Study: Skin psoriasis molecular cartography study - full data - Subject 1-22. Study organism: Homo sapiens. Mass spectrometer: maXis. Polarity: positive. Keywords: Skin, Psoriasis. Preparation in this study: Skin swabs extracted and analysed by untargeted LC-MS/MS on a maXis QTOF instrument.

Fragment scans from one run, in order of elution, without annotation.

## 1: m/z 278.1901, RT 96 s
**+++, > 25 %** 117.0732, 127.0726, 178.0743, 179.0812, 204.0968, 207.1154, 213.9660, 230.9103, 233.1420, 234.1326, 235.9827, 246.0556, 261.1967

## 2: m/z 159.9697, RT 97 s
**+++, > 25 %** 97.9668, 106.9432, 113.0601, 115.9895, 125.0582, 159.9691
**++, 5–25 %** 97.0716, 141.9627

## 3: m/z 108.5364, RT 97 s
**+++, > 25 %** 87.0041, 98.5126
**++, 5–25 %** 88.5850

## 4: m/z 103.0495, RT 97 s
**+++, > 25 %** 79.0171, 81.0152, 88.0245, 97.0305, 100.0040, 103.0502

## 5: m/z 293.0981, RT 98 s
**+++, > 25 %** 101.0584, 114.0536, 132.0608, 136.0797, 141.8396, 160.0643, 165.0700, 251.1239
**++, 5–25 %** 124.9915, 132.1271, 230.1558
**+, ≤ 5 %** 130.1692

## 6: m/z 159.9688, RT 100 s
**+++, > 25 %** 97.9668, 102.0942, 113.9637, 127.0759, 159.9680
**++, 5–25 %** 131.9762, 141.0876

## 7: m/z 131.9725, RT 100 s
**+++, > 25 %** 113.9659, 114.1151, 121.0360

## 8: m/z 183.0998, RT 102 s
**+++, > 25 %** 139.9871, 159.9672, 177.9799, 183.0992
**++, 5–25 %** 97.9629, 97.9944, 113.9620, 115.9788, 116.9850, 117.9589, 118.9390, 130.9642, 137.0997, 141.9598, 143.9641, 147.0840, 156.1374, 158.9795, 160.9734, 161.9687, 165.0879, 166.0958

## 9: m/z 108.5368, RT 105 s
**+++, > 25 %** 87.0044, 90.9467

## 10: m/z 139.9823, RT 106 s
**+++, > 25 %** 81.0313, 102.9659, 109.0193, 111.0420, 116.9657, 120.9792, 131.9558, 134.9781, 139.9816

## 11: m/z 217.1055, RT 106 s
**+++, > 25 %** 99.1055, 105.0338, 113.0601, 117.0517, 123.0720, 125.0693, 131.9763, 139.0737, 159.1149, 165.0931, 183.0996, 183.1246, 194.9461, 201.1088, 212.9495, 217.1037
**++, 5–25 %** 158.0010, 199.8281

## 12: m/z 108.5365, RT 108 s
**+++, > 25 %** 90.9508, 98.5129
